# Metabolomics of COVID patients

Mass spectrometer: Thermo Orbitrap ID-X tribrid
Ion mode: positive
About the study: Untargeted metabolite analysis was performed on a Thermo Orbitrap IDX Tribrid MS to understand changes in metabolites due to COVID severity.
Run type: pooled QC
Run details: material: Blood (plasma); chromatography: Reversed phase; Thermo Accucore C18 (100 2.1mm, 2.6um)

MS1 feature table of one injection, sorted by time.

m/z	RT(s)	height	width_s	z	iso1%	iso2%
120.9663	56	5.8e5	4	-	-	-
214.0564	56	5.7e5	3	-	-	-
271.0402	56	5.2e5	3	-	-	-
192.0744	56	4.5e5	4	-	-	-
150.9768	56	4.1e5	3	-	-	-
180.0034	56	4.0e5	4	-	-	-
172.9798	56	3.9e5	4	-	-	-
148.0345	56	3.4e5	3	-	-	-
120.0033	56	3.3e5	8	-	-	-
180.9874	56	3.3e5	3	-	-	-
259.0278	56	2.6e5	3	-	-	-
98.9957	56	2.6e5	3	-	-	-
287.0142	56	2.2e5	3	-	-	-
233.0010	56	2.1e5	4	-	-	-
316.9866	56	2.0e5	3	-	-	-
296.0662	56	1.9e5	4	-	-	-
222.9883	56	1.8e5	6	-	-	-
150.0526	56	1.8e5	4	-	-	-
185.0421	57	2.0e6	4	1	8	-
205.0245	57	1.8e6	3	-	-	-
200.0685	57	1.7e6	3	-	-	-
189.1598	57	1.6e6	3	-	-	-
145.0472	57	1.2e6	4	-	-	-
189.0469	57	1.1e6	3	1	14	10
188.1758	57	9.9e5	3	-	-	-
151.0479	57	9.0e5	4	-	-	-
160.0346	57	4.9e5	4	-	-	-
173.0421	57	4.3e5	4	-	-	-
116.9924	57	4.1e5	3	-	-	-
220.0670	57	4.1e5	5	-	-	-
280.0923	57	4.0e5	5	-	-	-
328.9988	57	3.5e5	3	-	-	-
148.0040	57	3.4e5	4	-	-	-
172.0945	57	3.0e5	3	-	-	-
229.9803	57	2.4e5	4	-	-	-
201.0371	57	2.1e5	4	-	-	-
126.0526	57	1.9e5	4	-	-	-
163.0027	57	1.8e5	3	-	-	-
162.9510	57	1.8e5	3	-	-	-
177.0247	57	1.6e5	9	-	-	-
209.0124	57	1.5e5	4	-	-	-
156.0768	57	1.4e6	4	1	5	-
205.0683	57	1.3e6	4	1	9	-
170.0925	57	1.2e6	3	-	-	-
189.1347	57	1.1e6	3	-	-	-
161.1286	57	9.1e5	6	-	-	-
147.1129	57	7.5e5	5	-	-	-
325.0557	57	6.7e5	3	-	-	-
152.0319	57	5.8e5	4	-	-	-
192.0244	57	5.6e5	4	-	-	-
263.0851	57	5.1e5	4	-	-	-
164.9301	57	4.7e5	11	-	-	-
170.0425	57	4.5e5	4	-	-	-
248.9991	57	4.5e5	3	-	-	-
185.0324	57	4.2e5	4	-	-	-
337.0621	57	3.7e5	6	-	-	-
214.0064	57	3.6e5	4	-	-	-
142.0476	57	3.6e5	3	-	-	-
265.0232	57	3.2e5	6	-	-	-
143.1544	57	3.1e5	2	-	-	-
264.9731	57	3.0e5	3	-	-	-
237.0395	57	2.8e5	3	-	-	-
177.0071	57	2.8e5	4	-	-	-
110.0715	57	2.6e5	4	-	-	-
306.9578	57	2.5e5	3	-	-	-
200.0442	57	2.5e5	3	-	-	-
249.0457	57	2.4e5	3	-	-	-
207.9984	57	2.3e5	5	-	-	-
173.5357	57	2.2e5	3	-	-	-
298.0529	57	2.1e5	3	-	-	-
271.9651	57	2.0e5	3	-	-	-
236.0408	57	2.0e5	5	-	-	-
173.0921	57	1.9e5	2	-	-	-
98.0579	57	1.8e5	4	-	-	-
176.0085	57	1.8e5	3	-	-	-
322.9316	57	1.7e5	4	-	-	-
140.9036	57	1.5e5	4	-	-	-
90.0552	58	1.9e6	7	-	-	-
261.0114	58	1.7e6	3	1	7	34
117.0741	58	1.7e6	2	-	-	-
84.0447	58	1.7e6	4	1	5	-
115.0697	58	1.5e6	2	-	-	-
198.0850	58	1.2e6	4	-	-	-
120.0657	58	1.1e6	4	-	-	-
159.0765	58	8.9e5	5	-	-	-
219.0477	58	8.8e5	4	-	-	-
318.9701	58	6.3e5	3	-	-	-
256.8210	58	6.0e5	2	-	-	-
196.8652	58	5.4e5	2	-	-	-
198.8623	58	4.9e5	2	-	-	-
102.0552	58	4.7e5	8	-	-	-
254.8239	58	4.3e5	2	-	-	-
320.9672	58	4.0e5	3	-	-	-
214.8362	58	3.8e5	2	-	-	-
132.0657	58	3.8e5	4	-	-	-
214.0590	58	3.5e5	3	-	-	-
376.9285	58	3.4e5	3	-	-	-
378.9255	58	3.2e5	2	-	-	-
212.8392	58	3.0e5	3	-	-	-
272.7950	58	2.7e5	2	-	-	-
258.8180	58	2.2e5	2	-	-	-
138.9066	58	2.1e5	2	-	-	-
241.0300	58	2.0e5	5	-	-	-
106.0865	58	2.0e5	2	-	-	-
394.8995	58	1.9e5	2	-	-	-
353.0358	58	1.7e5	2	-	-	-
270.7980	58	1.7e5	3	-	-	-
114.0553	58	1.7e5	4	-	-	-
274.7921	58	1.6e5	2	-	-	-
150.1126	58	1.6e5	5	-	-	-
359.0439	58	1.6e5	6	-	-	-
181.0084	58	1.5e5	4	-	-	-
133.0973	58	1.5e5	3	-	-	-
238.8627	58	1.5e5	10	-	-	-
152.0221	58	1.1e6	4	-	-	-
176.1031	58	9.7e5	5	-	-	-
122.0813	58	7.2e5	7	-	-	-
114.0686	58	6.2e5	3	-	-	-
121.0721	58	5.8e5	5	-	-	-
316.1118	58	5.4e5	3	-	-	-
160.0969	58	3.7e5	7	-	-	-
389.9732	58	2.7e5	6	-	-	-
170.0327	58	2.3e5	4	-	-	-
405.9474	58	1.9e5	6	-	-	-
184.0734	58	1.8e5	4	-	-	-
244.0793	58	1.7e5	4	-	-	-
222.8887	58	1.7e5	8	-	-	-
223.0926	59	5.9e5	5	-	-	-
115.0634	59	5.8e5	4	-	-	-
154.0588	59	5.2e5	4	-	-	-
115.0868	59	4.3e5	4	-	-	-
142.9482	59	3.5e5	7	-	-	-
323.0117	59	3.4e5	5	-	-	-
383.9652	59	2.4e5	7	-	-	-
126.0221	59	2.0e5	4	-	-	-
158.9221	59	1.6e5	4	-	-	-
178.0088	59	1.5e5	6	-	-	-
187.0578	60	2.0e6	7	-	-	-
98.9844	60	1.2e6	2	-	-	-
227.1253	60	7.9e5	4	-	-	-
367.9913	60	7.2e5	7	1	16	-
365.1054	60	4.3e5	6	-	-	-
309.1296	60	4.1e5	5	-	-	-
325.1132	60	3.6e5	4	-	-	-
279.0566	60	2.9e5	4	-	-	-
199.0691	60	1.6e5	5	-	-	-
227.0640	60	1.5e5	4	-	-	-
221.1862	60	1.3e6	5	1	15	-
257.0745	60	9.9e5	10	-	-	-
258.1103	60	9.8e5	5	1	9	-
406.0418	60	7.4e5	6	1	16	-
239.0640	60	6.7e5	9	1	10	-
231.1453	60	2.6e5	5	-	-	-
133.0739	60	1.7e5	4	-	-	-
156.0268	60	1.5e5	5	-	-	-
279.1917	61	7.1e5	4	1	21	-
97.0286	61	5.5e5	12	-	-	-
461.0727	61	2.1e5	5	-	-	-
162.0763	61	2.0e5	6	-	-	-
134.0449	61	1.9e5	7	-	-	-
75.0443	61	1.6e5	7	-	-	-
261.0371	61	3.7e5	5	-	-	-
117.0678	61	2.1e5	7	-	-	-
310.1135	61	1.9e5	5	-	-	-
255.0380	61	1.6e5	10	-	-	-
247.1879	62	1.1e6	3	1	11	-
249.1559	62	7.4e5	4	1	11	-
144.0656	62	4.1e5	6	-	-	-
231.0477	62	3.6e5	5	-	-	-
161.0922	62	3.5e5	5	-	-	-
383.9832	62	3.2e5	9	-	-	-
264.1192	62	3.1e5	8	-	-	-
130.1089	63	2.0e6	4	1	3	-
128.0707	63	8.7e5	19	-	-	-
235.1654	63	7.3e5	4	-	-	-
69.0337	63	6.4e5	6	-	-	-
134.0271	63	5.8e5	5	-	-	-
129.0548	63	4.1e5	8	-	-	-
273.0485	63	2.9e5	9	-	-	-
229.1296	63	2.4e5	4	-	-	-
88.0218	63	2.4e5	7	-	-	-
83.0494	63	2.3e5	10	-	-	-
397.0470	63	2.0e5	8	-	-	-
443.9863	63	1.6e5	7	-	-	-
132.1020	63	1.1e6	2	1	11	-
119.0162	63	7.2e5	6	1	5	-
205.0820	63	4.7e5	15	1	12	-
317.0562	63	4.5e5	10	-	-	-
81.0337	63	3.0e5	12	-	-	-
157.0608	63	2.3e5	5	-	-	-
109.0286	63	1.8e5	12	-	-	-
179.0486	63	1.7e5	8	-	-	-
274.0923	63	1.7e5	8	-	-	-
141.0660	64	9.3e5	8	-	-	-
127.0391	64	6.2e5	20	1	8	-
276.1192	64	4.8e5	6	-	-	-
246.1086	64	4.0e5	6	-	-	-
189.1234	64	2.8e5	6	-	-	-
190.1187	64	2.5e5	5	-	-	-
263.0528	64	2.3e5	6	-	-	-
128.0819	64	1.5e5	4	-	-	-
132.1020	64	2.0e6	2	1	6	-
329.3236	64	8.5e5	67	-	-	-
99.0443	64	6.2e5	32	-	-	-
232.2021	64	2.3e5	5	-	-	-
111.0555	64	2.0e5	24	-	-	-
203.1503	65	2.0e6	4	1	8	-
120.0656	65	9.1e5	4	-	-	-
117.0548	65	6.9e5	30	-	-	-
74.0967	65	6.5e5	4	-	-	-
131.0897	65	3.4e5	4	-	-	-
143.0816	65	2.9e5	5	-	-	-
173.0921	65	2.8e5	6	-	-	-
87.0443	66	1.9e5	9	-	-	-
134.1176	66	1.7e5	3	-	-	-
175.1078	66	1.0e6	5	-	-	-
103.0392	66	5.7e5	27	-	-	-
187.1442	66	4.2e5	4	-	-	-
311.3130	66	2.8e5	24	-	-	-
249.1446	66	2.0e5	4	-	-	-
330.3271	66	1.6e5	21	-	-	-
153.0216	66	1.6e5	6	-	-	-
171.0765	67	2.9e5	12	-	-	-
231.0977	67	2.5e5	17	-	-	-
176.1282	67	1.9e5	5	-	-	-
95.0606	67	1.5e5	4	-	-	-
131.1180	67	1.5e5	4	-	-	-
331.0540	67	1.1e6	13	1	13	9
279.1592	67	6.2e5	533	-	-	-
129.1024	68	9.6e5	5	1	7	-
219.1704	68	6.0e5	7	1	10	-
323.9808	68	3.5e5	21	-	-	-
261.1810	68	1.6e5	4	-	-	-
230.0959	68	6.8e5	5	-	-	-
231.1817	68	1.9e5	4	-	-	-
278.1236	69	4.6e5	6	-	-	-
86.0967	70	9.8e5	2	-	-	-
90.0552	70	2.9e5	25	-	-	-
463.0884	70	5.1e5	7	-	-	-
140.0683	70	2.9e5	7	-	-	-
229.1184	71	1.5e6	6	1	11	-
116.1071	71	1.7e5	7	-	-	-
131.0856	71	1.5e5	10	-	-	-
191.0485	71	7.0e5	4	-	-	-
144.0986	71	3.3e5	4	-	-	-
86.0966	72	1.2e6	3	-	-	-
259.0926	72	3.2e5	5	-	-	-
202.0388	72	1.8e5	6	-	-	-
181.0529	74	4.1e5	6	-	-	-
188.1281	75	1.2e6	5	1	11	-
148.0968	75	8.0e5	7	-	-	-
118.1227	75	2.5e5	4	-	-	-
74.0239	75	1.9e5	7	-	-	-
242.0152	75	1.6e5	5	-	-	-
104.1072	75	7.1e5	5	-	-	-
219.0977	75	3.0e5	10	-	-	-
293.0850	75	2.2e5	13	-	-	-
329.2072	75	2.1e5	4	-	-	-
76.0395	75	1.8e5	7	-	-	-
123.0554	75	1.7e5	4	-	-	-
102.0915	76	8.0e5	2	-	-	-
147.1128	76	3.6e5	5	-	-	-
133.0318	76	1.8e6	2	-	-	-
192.0325	76	1.7e6	19	1	7	-
381.9860	76	1.1e6	12	1	11	30
212.1031	76	1.1e6	4	1	12	-
156.0768	76	6.3e5	4	1	14	-
102.0551	76	5.9e5	5	-	-	-
142.0863	76	3.2e5	5	-	-	-
292.1142	76	2.4e5	14	1	29	-
235.0989	76	1.7e5	6	-	-	-
200.1282	77	1.0e6	4	1	6	-
293.0881	77	6.3e5	13	-	-	-
146.0271	77	5.5e5	17	-	-	-
235.0854	77	2.0e5	3	-	-	-
184.1081	77	2.0e5	4	-	-	-
245.1861	78	4.2e5	4	-	-	-
162.9737	78	3.2e5	7	-	-	-
143.1180	78	8.0e5	4	-	-	-
101.0034	78	4.7e5	5	-	-	-
80.0208	78	3.9e5	7	-	-	-
344.0140	78	3.5e5	25	-	-	-
146.0925	78	3.3e5	3	-	-	-
142.0248	79	1.1e6	8	1	5	-
189.1234	79	9.8e5	5	1	10	-
161.0921	79	6.2e5	5	-	-	-
242.5620	79	3.8e5	4	-	-	-
174.1489	79	1.9e5	4	-	-	-
98.0966	79	1.9e5	3	-	-	-
102.0551	79	1.0e6	7	-	-	-
94.0653	79	3.5e5	5	-	-	-
302.0197	79	2.8e5	29	-	-	-
235.0995	79	1.9e5	7	-	-	-
172.0403	79	1.5e5	6	-	-	-
262.1286	80	1.6e6	7	-	-	-
115.0504	80	1.6e6	3	-	-	-
193.0972	80	4.2e5	5	-	-	-
87.0265	80	3.4e5	6	-	-	-
219.0177	80	3.4e5	14	-	-	-
217.1296	80	2.8e5	4	-	-	-
151.0577	80	1.9e5	5	-	-	-
219.1340	80	1.8e5	5	-	-	-
88.0395	80	3.7e5	25	-	-	-
72.0810	81	1.6e6	7	-	-	-
370.0238	81	1.8e5	14	-	-	-
371.0200	82	1.8e6	18	1	10	11
247.0925	82	9.4e5	8	1	13	-
70.0654	82	3.5e5	6	-	-	-
217.1548	82	3.2e5	5	-	-	-
154.0499	82	2.2e5	6	-	-	-
263.1320	82	2.2e5	7	-	-	-
265.0232	82	1.6e5	15	-	-	-
85.0286	82	1.1e6	10	-	-	-
214.0897	82	2.8e5	35	-	-	-
369.0247	82	2.0e5	18	-	-	-
236.9904	82	1.6e5	13	-	-	-
203.1392	83	1.4e6	5	1	12	-
337.0147	83	4.4e5	30	-	-	-
205.1206	83	3.5e5	4	-	-	-
443.9862	83	1.8e5	17	-	-	-
148.0427	83	1.5e6	6	1	3	4
145.0496	83	7.0e5	48	-	-	-
269.1246	83	6.1e5	4	-	-	-
204.1296	84	6.4e5	6	-	-	-
204.1331	84	2.2e5	5	-	-	-
113.0347	84	2.1e5	5	-	-	-
143.0339	84	1.5e5	12	-	-	-
267.0588	84	6.8e5	5	1	9	-
155.0451	84	4.5e5	5	-	-	-
367.9912	84	2.3e5	12	-	-	-
209.0557	85	1.9e6	5	1	9	-
179.0451	85	3.9e5	5	-	-	-
131.0340	85	2.4e5	5	-	-	-
187.0313	85	1.8e5	5	-	-	-
214.0823	85	9.2e5	5	1	6	-
347.0126	85	4.5e5	24	-	-	-
172.0969	85	3.0e5	4	-	-	-
263.1602	85	1.8e5	8	-	-	-
308.0911	86	3.2e5	7	-	-	-
235.0850	86	2.7e5	6	-	-	-
113.0235	86	2.3e5	21	-	-	-
94.0653	86	2.3e5	12	-	-	-
226.9629	86	2.2e5	19	-	-	-
161.0445	86	1.5e5	16	-	-	-
84.9599	87	2.0e6	5	-	-	-
72.0810	87	1.1e6	12	-	-	-
155.0815	87	1.8e5	5	-	-	-
160.0605	87	9.1e5	15	1	8	-
172.1332	87	6.5e5	6	1	13	-
84.0446	87	6.0e5	16	-	-	-
349.0176	87	5.5e5	29	1	14	43
139.0503	88	1.0e6	3	1	5	-
293.0885	88	7.3e5	5	-	-	-
231.1704	88	3.0e5	5	-	-	-
176.0554	88	2.8e5	23	-	-	-
114.0915	88	1.7e5	6	-	-	-
154.0611	88	1.6e5	4	-	-	-
191.1026	88	2.0e6	7	1	6	-
102.0551	88	7.9e5	4	-	-	-
112.0507	88	6.5e5	4	-	-	-
166.0863	88	5.8e5	5	-	-	-
235.0853	88	3.6e5	7	-	-	-
162.1125	88	3.4e5	12	-	-	-
190.1438	88	2.2e5	4	-	-	-
293.1075	89	7.0e5	28	-	-	-
74.0603	89	2.4e5	7	-	-	-
344.3424	89	2.2e5	31	-	-	-
158.0964	89	1.9e5	16	-	-	-
181.0720	89	1.8e5	12	-	-	-
166.0261	90	5.4e5	14	-	-	-
160.0969	90	2.2e5	5	-	-	-
175.1078	90	2.1e5	6	-	-	-
296.1055	90	1.9e5	19	-	-	-
84.0446	90	6.5e5	2	-	-	-
294.0958	90	5.6e5	21	-	-	-
250.1115	90	2.8e5	22	-	-	-
192.9641	90	2.0e5	14	-	-	-
193.0020	90	1.9e5	16	-	-	-
221.0590	90	1.8e5	9	-	-	-
182.9366	90	1.8e5	9	-	-	-
247.1402	90	1.6e5	4	-	-	-
114.0663	91	1.2e6	8	-	-	-
160.0605	91	1.1e6	12	-	-	-
201.1598	91	4.3e5	5	-	-	-
175.0313	91	3.5e5	6	-	-	-
250.0380	91	2.1e5	9	-	-	-
158.1176	91	2.0e6	4	1	6	-
292.1394	91	9.3e5	5	1	16	-
237.0967	91	7.0e5	20	-	-	-
180.0325	91	6.9e5	5	1	5	-
130.9652	91	4.0e5	17	-	-	-
190.1074	91	4.0e5	7	-	-	-
131.0816	91	2.8e5	17	-	-	-
73.2743	91	2.7e5	28	-	-	-
188.1030	91	2.5e5	7	-	-	-
148.0968	92	1.8e6	5	1	8	-
144.9921	92	2.7e5	21	-	-	-
273.1082	92	1.2e6	5	1	10	-
178.0861	92	4.0e5	3	1	17	-
286.1399	92	2.5e5	5	-	-	-
